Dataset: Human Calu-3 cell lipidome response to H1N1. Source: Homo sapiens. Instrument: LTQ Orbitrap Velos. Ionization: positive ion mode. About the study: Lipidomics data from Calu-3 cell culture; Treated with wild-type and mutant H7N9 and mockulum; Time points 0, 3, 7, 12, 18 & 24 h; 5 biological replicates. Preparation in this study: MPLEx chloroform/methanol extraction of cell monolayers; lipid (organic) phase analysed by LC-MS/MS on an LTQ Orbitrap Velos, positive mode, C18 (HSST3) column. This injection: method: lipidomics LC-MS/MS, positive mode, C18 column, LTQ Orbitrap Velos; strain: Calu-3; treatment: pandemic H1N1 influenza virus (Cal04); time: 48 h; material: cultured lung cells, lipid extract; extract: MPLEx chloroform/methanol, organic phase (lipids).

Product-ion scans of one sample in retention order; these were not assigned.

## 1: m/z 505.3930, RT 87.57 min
peak	mass	int
1	178.9477	7
2	295.2535	4
3	361.1841	5
4	411.3769	6
5	417.4279	8
6	420.2170	4
7	421.1016	10
8	428.1989	5
9	431.2755	5
10	439.4075	7
11	443.2239	4
12	444.0799	7
13	445.2512	39
14	446.1241	13
15	447.2047	19
16	461.3511	7
17	462.0698	4
18	463.3123	4
19	464.2726	8
20	469.4342	11
21	473.1309	6
22	487.4179	100
23	488.3398	27
24	489.1435	9
25	496.5367	20
26	497.5068	11

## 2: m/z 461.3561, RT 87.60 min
peak	mass	int
1	95.0843	10
2	109.0995	7
3	121.0992	4
4	123.1151	5
5	137.9983	17
6	149.0213	34
7	161.9981	6
8	179.0236	10
9	207.9689	8
10	222.9731	100
11	223.9747	42
12	224.9751	25

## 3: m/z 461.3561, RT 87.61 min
peak	mass	int
1	141.1171	20
2	149.0471	14
3	155.1790	22
4	195.2047	11
5	235.2116	10
6	255.0944	14
7	289.1913	50
8	299.0781	9
9	303.1815	27
10	307.2354	21
11	319.2729	12
12	321.2305	15
13	373.3054	11
14	376.0881	23
15	387.1623	17
16	401.1725	79
17	402.4480	18
18	403.3403	72
19	405.2284	9
20	417.2728	26
21	418.2762	11
22	419.3037	11
23	425.4045	9
24	426.2372	12
25	443.2924	100
26	444.2794	48
27	452.7220	12
28	459.3072	16

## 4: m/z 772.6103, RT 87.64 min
peak	mass	int
1	184.0809	100
2	424.2050	6
3	504.3941	5
4	572.3384	4
5	632.8388	5
6	653.2372	4
7	684.9409	5
8	712.4270	15
9	713.5968	24
10	729.3893	15
11	730.9812	4
12	736.6267	6
13	754.4771	36
14	755.0798	8
15	755.7085	12
16	756.4269	7

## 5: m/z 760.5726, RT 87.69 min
peak	mass	int
1	183.9975	100
2	281.0554	5
3	431.1528	5
4	505.1827	5
5	547.3772	10
6	619.7601	5
7	700.4623	9
8	742.6105	15
9	743.5635	14

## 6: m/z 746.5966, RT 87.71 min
peak	mass	int
1	183.9958	100
2	547.3726	14
3	605.6114	27
4	685.9998	5
5	703.4822	4
6	728.2953	11
7	729.3887	18

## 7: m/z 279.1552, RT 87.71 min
peak	mass	int
1	95.0843	22
2	109.0997	20
3	111.0788	10
4	121.0993	15
5	123.0787	21
6	123.1155	19
7	131.1501	9
8	135.1149	10
9	137.0951	14
10	137.1308	8
11	149.0211	100
12	177.1236	9
13	182.9879	18
14	205.9712	15
15	206.9690	19
16	207.9651	23
17	218.9052	22
18	219.0362	64
19	222.9734	28
20	223.9723	10
21	224.9781	10
22	225.1622	10
23	236.9979	25
24	249.0113	8
25	261.1749	14
26	261.2161	35

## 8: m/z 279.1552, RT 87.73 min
peak	mass	int
1	95.0805	4
2	141.1305	11
3	149.1880	43
4	151.1651	18
5	152.0886	9
6	167.1367	19
7	173.0980	9
8	181.1805	9
9	182.1946	14
10	183.1100	22
11	191.1772	5
12	205.1573	100
13	215.2332	7
14	217.2777	10
15	219.1905	50
16	221.2380	24
17	223.1906	23
18	233.1154	37
19	237.0673	10
20	238.1445	38
21	243.2503	7
22	247.0189	14
23	261.2191	100
24	262.2318	16

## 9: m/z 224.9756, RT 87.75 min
peak	mass	int
1	84.0912	5
2	111.1180	6
3	137.0537	8
4	151.0461	16
5	164.0984	8
6	179.0324	95
7	180.1603	12
8	183.0497	23
9	183.8773	11
10	193.1802	9
11	196.9901	26
12	207.0198	100
13	208.0668	60

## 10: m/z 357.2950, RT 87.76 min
peak	mass	int
1	107.0836	8
2	109.1000	8
3	115.0373	100
4	116.9667	7
5	207.9644	20
6	209.0745	10
7	224.9766	17
8	266.9977	11
9	268.9995	7
10	273.9723	20
11	283.1048	9
12	286.8899	14
13	287.0030	39
14	296.9172	16
15	297.0899	10
16	314.9216	13
17	315.0079	16
18	315.9214	7
19	332.9301	16
20	333.9333	9
21	339.2227	16
22	350.9421	13

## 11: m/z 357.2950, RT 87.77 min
peak	mass	int
1	83.0364	6
2	113.1474	7
3	115.0653	31
4	133.0508	30
5	209.0173	7
6	225.1478	7
7	227.1730	28
8	232.1408	5
9	238.1665	6
10	243.0092	7
11	245.1608	100
12	265.2149	6
13	267.1485	6
14	269.0549	14
15	271.1530	9
16	272.0218	6
17	279.2267	11
18	285.0782	12
19	297.1301	69
20	299.2497	15
21	311.1855	15
22	312.1847	7
23	313.0618	6
24	315.2811	23
25	321.2802	13
26	327.0412	5
27	339.1980	95
28	340.1324	30

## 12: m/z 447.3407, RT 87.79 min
peak	mass	int
1	149.0211	100
2	222.9748	4
3	224.9730	7
4	302.9377	5

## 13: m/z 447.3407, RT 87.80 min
peak	mass	int
1	99.1155	10
2	141.1184	58
3	289.1336	100
4	307.1473	29
5	387.0507	7
6	389.2063	5
7	429.2785	17
8	430.2794	8

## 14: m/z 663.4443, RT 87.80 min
peak	mass	int
1	439.1966	13
2	495.2582	100
3	551.3195	71
4	607.3811	19

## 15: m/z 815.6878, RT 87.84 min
peak	mass	int
1	184.0535	100
2	309.0980	6
3	379.2968	5
4	447.4464	8
5	481.1520	6
6	516.7213	6
7	531.5209	5
8	545.4396	15
9	551.3138	9
10	559.4035	16
11	573.5389	16
12	581.2218	5
13	588.4434	9
14	640.3801	6
15	643.2151	8
16	674.7177	7
17	694.7202	6
18	713.2325	7
19	719.1550	6
20	740.7716	6
21	755.4843	10
22	756.5109	8
23	757.4425	22
24	771.5879	7
25	773.0111	17
26	786.2535	6
27	797.7855	55
28	798.6639	36

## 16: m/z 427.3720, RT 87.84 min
peak	mass	int
1	101.0583	49
2	111.0424	100
3	129.0526	56
4	147.0636	7
5	185.1147	6
6	203.1257	5
7	207.9606	4
8	234.1084	5
9	300.9487	7
10	312.9165	8
11	353.1928	5

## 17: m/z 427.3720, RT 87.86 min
peak	mass	int
1	111.0370	5
2	128.9822	12
3	185.0770	5
4	269.1449	100
5	287.1639	25
6	315.1647	9
7	367.0859	13
8	409.2585	15
9	410.2874	8
10	427.3705	10

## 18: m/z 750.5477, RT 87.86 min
peak	mass	int
1	124.9977	5
2	184.0704	100
3	185.0740	23
4	186.0748	6
5	314.8967	6
6	315.8972	5
7	316.8982	13
8	398.9883	10
9	399.9910	10
10	400.9903	24

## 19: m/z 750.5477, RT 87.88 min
peak	mass	int
1	183.9436	53
2	364.3239	39
3	387.1455	20
4	390.3716	42
5	392.1883	11
6	412.4484	11
7	546.5078	8
8	591.4938	12
9	609.5961	24
10	648.8154	16
11	652.3691	12
12	663.4998	12
13	665.1243	23
14	676.7129	11
15	687.4894	10
16	689.6931	16
17	690.3636	54
18	691.7805	69
19	692.7948	44
20	705.6971	13
21	706.5315	14
22	707.6333	32
23	714.1438	16
24	715.0990	9
25	732.0243	41
26	732.7915	100
27	733.6698	11
28	741.2184	9

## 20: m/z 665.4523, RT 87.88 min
peak	mass	int
1	133.0835	8
2	309.2735	9
3	311.2912	7
4	312.2951	4
5	440.1974	8
6	441.2038	10
7	495.2568	17
8	496.2613	72
9	497.2648	100
10	548.8606	13
11	552.3228	37
12	553.3256	82
13	566.8666	8
14	608.3915	5
15	609.3881	28

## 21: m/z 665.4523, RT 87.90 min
peak	mass	int
1	553.4830	14
2	605.3500	6
3	607.0176	10
4	608.4537	18
5	609.4622	100
6	647.5115	13
7	648.5579	11

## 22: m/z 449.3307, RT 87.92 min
peak	mass	int
1	114.9808	10
2	137.9983	30
3	150.0234	17
4	151.8663	10
5	161.9968	14
6	179.0242	41
7	182.1327	11
8	201.1095	10
9	207.9661	25
10	223.9769	15
11	224.9744	78
12	246.8812	11
13	248.8864	10
14	264.9822	32
15	266.0014	31
16	266.9833	100
17	304.9408	66
18	381.9493	14
19	391.2254	16

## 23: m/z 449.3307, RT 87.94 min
peak	mass	int
1	141.1649	10
2	179.1046	15
3	239.1175	6
4	270.1138	6
5	277.0889	5
6	290.3183	11
7	291.2545	12
8	307.2466	7
9	309.0117	9
10	320.0786	7
11	321.1594	6
12	361.2949	9
13	373.1764	6
14	387.3022	8
15	389.0924	52
16	390.2634	6
17	391.0710	47
18	393.3488	5
19	405.1155	12
20	406.0482	9
21	407.4261	5
22	408.1678	5
23	413.3873	11
24	417.2688	6
25	421.3918	10
26	431.3054	100
27	432.2366	25
28	434.0723	6

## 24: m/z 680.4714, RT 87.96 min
peak	mass	int
1	265.1024	5
2	362.3436	8
3	379.3161	8
4	396.8441	7
5	420.3399	9
6	423.9261	7
7	466.3467	6
8	553.6168	8
9	564.5471	11
10	570.1246	8
11	577.4202	7
12	595.2094	22
13	603.3940	13
14	607.5600	6
15	608.4949	9
16	616.5309	6
17	620.3646	41
18	622.1577	21
19	622.8163	9
20	624.3818	59
21	636.3127	14
22	637.4662	13
23	644.5283	6
24	652.4518	5
25	655.2140	6
26	662.4274	94
27	663.5366	100
28	671.9120	22

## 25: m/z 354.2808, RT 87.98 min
peak	mass	int
1	103.0420	100
2	118.1228	8
3	175.1574	78
4	294.2466	8
5	295.2388	6
6	296.2324	5
7	308.1492	4
8	310.1529	7
9	312.2374	5
10	318.1224	7
11	336.2149	45
12	337.2328	76

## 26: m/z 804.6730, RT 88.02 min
peak	mass	int
1	184.0932	100
2	185.1573	14
3	520.0657	9
4	547.7780	4
5	550.5535	4
6	562.5649	6
7	591.5250	19
8	663.8860	14
9	719.8866	5
10	726.5305	6
11	730.6167	5
12	744.8444	9
13	745.9417	4
14	746.6219	5
15	758.6119	6
16	760.9558	5
17	761.6393	10
18	781.5408	4
19	786.5350	40
20	787.5802	29

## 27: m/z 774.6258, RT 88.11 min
peak	mass	int
1	184.0081	100
2	633.6367	7
3	731.5752	23
4	756.5978	12
5	757.6339	12

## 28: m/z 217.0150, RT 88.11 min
peak	mass	int
1	95.0591	2
2	111.0424	9
3	114.0896	9
4	115.0485	3
5	115.9223	4
6	123.0896	1
7	133.0988	2
8	138.9910	2
9	140.9701	1
10	141.9182	2
11	147.1148	2
12	155.0678	29
13	157.0943	8
14	157.9321	23
15	158.0096	2
16	158.9450	25
17	161.0934	1
18	171.1141	2
19	173.0779	15
20	174.9687	2
21	175.1096	1
22	175.9828	4
23	176.0132	2
24	177.0061	5
25	199.0932	2
26	217.0146	100

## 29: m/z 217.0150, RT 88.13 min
peak	mass	int
1	59.0765	16
2	99.1150	7
3	114.1516	7
4	128.9419	8
5	139.0479	13
6	155.0107	29
7	156.0954	8
8	157.1374	100
9	158.0597	13
10	159.0271	6
11	173.1231	30
12	175.1987	14
13	176.1397	17
14	180.9913	9
15	199.1098	29

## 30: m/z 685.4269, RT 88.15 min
peak	mass	int
1	341.1099	11
2	342.0505	11
3	343.3239	5
4	355.0999	10
5	356.0325	8
6	429.0287	58
7	430.1448	100
8	439.2368	6
9	446.2045	5
10	455.2252	5
11	469.3208	5
12	495.1899	5
13	497.3227	4
14	565.7697	5
15	570.5856	7
16	578.2703	5
17	589.2182	4
18	597.4982	4
19	603.1995	5
20	625.4471	22
21	627.2625	19
22	641.4706	10
23	643.1332	12
24	649.3776	6
25	653.2510	9
26	666.7906	24
27	667.5399	41
28	676.3214	16

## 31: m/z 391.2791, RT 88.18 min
peak	mass	int
1	71.0414	6
2	113.0833	30
3	148.9855	78
4	166.9539	18
5	261.0429	16
6	279.1325	100
7	331.1802	5
8	373.3436	14

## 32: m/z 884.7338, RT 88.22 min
peak	mass	int
1	183.9911	100
2	185.0569	4
3	600.6688	7
4	601.6173	8
5	602.7186	7
6	698.3264	7
7	701.6624	4
8	824.5802	10
9	825.7325	7
10	849.7256	8
11	866.9285	23
12	867.6893	5

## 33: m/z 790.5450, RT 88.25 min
peak	mass	int
1	128.1051	13
2	133.0838	12
3	184.0703	100
4	185.0736	15
5	186.0746	6
6	649.5073	5
7	731.4775	5

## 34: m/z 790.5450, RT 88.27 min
peak	mass	int
1	184.1060	15
2	309.3049	7
3	342.2613	6
4	506.0903	9
5	534.6690	9
6	536.1990	6
7	558.4633	9
8	560.2039	6
9	584.0107	6
10	589.6165	9
11	591.4974	50
12	605.7418	31
13	618.9366	5
14	642.3306	5
15	649.5714	19
16	655.3931	8
17	706.1202	8
18	715.6023	7
19	731.5847	100
20	733.4156	6
21	744.5758	9
22	747.6971	33
23	750.5479	6
24	754.4862	10
25	755.7163	8
26	758.3484	6
27	772.8727	48
28	773.6997	11

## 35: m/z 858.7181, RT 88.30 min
peak	mass	int
1	183.9632	100
2	840.6244	12
3	841.5413	6
4	858.7112	31

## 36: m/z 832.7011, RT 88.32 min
peak	mass	int
1	184.0521	100
2	185.0199	9
3	355.1867	6
4	576.8116	7
5	639.5239	5
6	658.5466	4
7	745.6031	9
8	747.3461	4
9	772.6943	13
10	774.7809	5
11	786.9672	5
12	801.4636	5
13	814.7743	26
14	815.7413	7

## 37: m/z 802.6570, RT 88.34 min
peak	mass	int
1	166.0691	4
2	183.9755	100
3	476.4583	5
4	487.2651	4
5	587.6506	5
6	714.6620	6
7	726.5283	5
8	742.4464	7
9	758.5171	8
10	759.5419	8
11	760.4178	5
12	767.7477	6
13	784.2284	14
14	784.9381	13
15	793.7308	4

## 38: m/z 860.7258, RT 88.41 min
peak	mass	int
1	183.9342	100
2	185.0419	18
3	186.1206	8
4	320.3069	7
5	410.2769	6
6	547.1725	14
7	576.3944	10
8	589.6353	6
9	624.1482	6
10	631.6086	6
11	645.9178	8
12	659.5133	5
13	739.4412	8
14	755.7035	7
15	773.4681	12
16	774.5109	8
17	775.4486	9
18	786.4098	10
19	800.2754	8
20	801.9049	24
21	803.0720	10
22	814.4832	10
23	816.3743	7
24	824.6769	6
25	831.0891	5
26	834.0396	6
27	842.6193	41
28	843.7822	44

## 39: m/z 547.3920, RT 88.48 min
peak	mass	int
1	133.0842	13
2	193.0097	14
3	263.0147	11
4	292.2297	4
5	305.1335	100
6	467.2129	4

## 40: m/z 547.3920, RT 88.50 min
peak	mass	int
1	305.0858	100
2	323.1434	19
3	417.2792	7
4	435.2862	66
5	486.7706	5
6	487.3984	11
7	489.3549	10
8	529.5366	34
9	530.4277	47
10	539.1988	5

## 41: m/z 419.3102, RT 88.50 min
peak	mass	int
1	95.0844	9
2	96.0703	5
3	98.1152	5
4	107.0834	6
5	117.0681	10
6	121.0991	8
7	123.1145	8
8	124.8803	5
9	133.8260	5
10	135.0785	33
11	149.0211	100
12	178.1784	4
13	207.9678	11
14	222.9734	9
15	224.1372	5
16	224.9769	7
17	240.7319	5
18	264.9823	9
19	275.9681	15
20	318.9630	9
21	329.0616	5
22	342.2671	5
23	360.8338	68
24	361.1700	6
25	401.3460	6

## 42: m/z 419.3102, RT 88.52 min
peak	mass	int
1	85.0538	8
2	127.0700	43
3	148.9717	14
4	275.1044	100
5	293.1205	27
6	359.1840	18
7	361.0669	5
8	377.0577	5
9	401.3316	33
10	402.3456	6

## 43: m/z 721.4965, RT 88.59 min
peak	mass	int
1	183.9675	100
2	184.9721	11
3	469.4359	6
4	515.3354	4
5	520.0400	4
6	561.3323	5
7	578.1581	6
8	595.4962	8
9	633.4535	6
10	636.1877	8
11	636.9592	5
12	661.3033	39
13	662.1342	8
14	663.0665	8
15	663.7212	11
16	664.6462	5
17	674.7849	5
18	676.8812	5
19	677.5226	5
20	703.4271	33
21	704.4376	29

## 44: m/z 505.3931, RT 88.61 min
peak	mass	int
1	263.1411	4
2	269.2935	6
3	291.1361	6
4	377.1628	5
5	402.3344	6
6	403.3773	4
7	428.2874	7
8	431.3800	5
9	443.3440	4
10	445.2612	44
11	446.1532	9
12	447.2610	23
13	448.1758	6
14	455.3790	4
15	459.5211	5
16	460.3735	6
17	461.3522	11
18	462.3687	6
19	463.4059	5
20	464.1701	7
21	469.8515	11
22	470.5386	5
23	487.4555	100
24	488.3718	44
25	497.0741	24

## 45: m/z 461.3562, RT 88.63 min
peak	mass	int
1	95.0841	11
2	123.1147	7
3	137.9984	18
4	149.0209	33
5	161.9981	9
6	179.0240	9
7	195.0987	5
8	205.9688	5
9	207.9659	8
10	222.9727	100
11	223.9742	40
12	224.9754	28
13	403.2197	4
14	459.1846	5

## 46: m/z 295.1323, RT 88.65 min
peak	mass	int
1	95.0841	19
2	109.0699	13
3	109.0993	30
4	119.0846	15
5	121.0991	22
6	123.0782	26
7	123.1148	14
8	137.0940	14
9	137.9986	47
10	149.1295	17
11	161.1291	13
12	161.9975	27
13	178.9718	11
14	179.0240	100
15	197.0337	23
16	207.0956	25
17	207.1354	12
18	207.9694	25
19	221.1149	11
20	222.9718	27
21	223.9765	12
22	224.9766	22
23	250.9830	21
24	250.9991	14
25	251.9847	31
26	277.1295	21
27	277.1576	16
28	277.2078	42

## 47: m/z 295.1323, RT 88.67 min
peak	mass	int
1	123.0999	6
2	137.0664	5
3	159.1080	4
4	167.0597	4
5	179.0866	9
6	207.0740	12
7	219.0997	4
8	221.0851	7
9	235.1127	20
10	237.0060	32
11	249.0966	13
12	253.0372	14
13	259.1417	11
14	263.2923	6
15	267.1484	5
16	277.1183	100
17	278.1956	18

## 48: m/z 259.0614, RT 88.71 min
peak	mass	int
1	90.1062	14
2	97.0910	8
3	115.1081	17
4	121.1094	6
5	139.0264	7
6	149.1228	22
7	157.0345	6
8	161.1893	14
9	163.1173	8
10	171.1240	13
11	173.1315	6
12	174.9758	13
13	177.0083	11
14	185.1149	16
15	199.1420	39
16	201.1397	16
17	203.0789	7
18	212.1934	5
19	213.1723	12
20	214.0634	7
21	215.1814	13
22	217.0396	92
23	227.2570	21
24	229.0864	7
25	230.1884	14
26	240.2567	32
27	241.1205	100
28	242.1384	50

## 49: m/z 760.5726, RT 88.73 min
peak	mass	int
1	184.0198	100
2	505.1897	7
3	547.4945	9
4	619.6515	7
5	700.7814	6
6	701.9955	4
7	703.0367	5
8	742.6428	10
9	743.6014	11

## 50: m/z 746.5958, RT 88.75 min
peak	mass	int
1	184.0211	100
2	547.4409	13
3	605.6710	31
4	686.2845	7
5	688.1147	8
6	727.7269	6
7	728.7723	16
8	729.6642	9

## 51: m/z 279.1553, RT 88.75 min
peak	mass	int
1	95.0842	22
2	107.0833	11
3	109.0998	19
4	116.9659	12
5	121.0997	12
6	123.0784	20
7	123.1149	15
8	135.1146	13
9	137.1305	14
10	149.0211	100
11	149.1297	12
12	159.1138	12
13	161.1300	10
14	182.9881	15
15	201.0435	12
16	205.9694	27
17	206.9709	22
18	207.9672	13
19	218.9055	23
20	219.0363	60
21	221.1114	16
22	222.9728	26
23	235.9994	15
24	237.0001	29
25	237.0441	11
26	261.1593	28
27	261.2163	24
28	261.2536	11
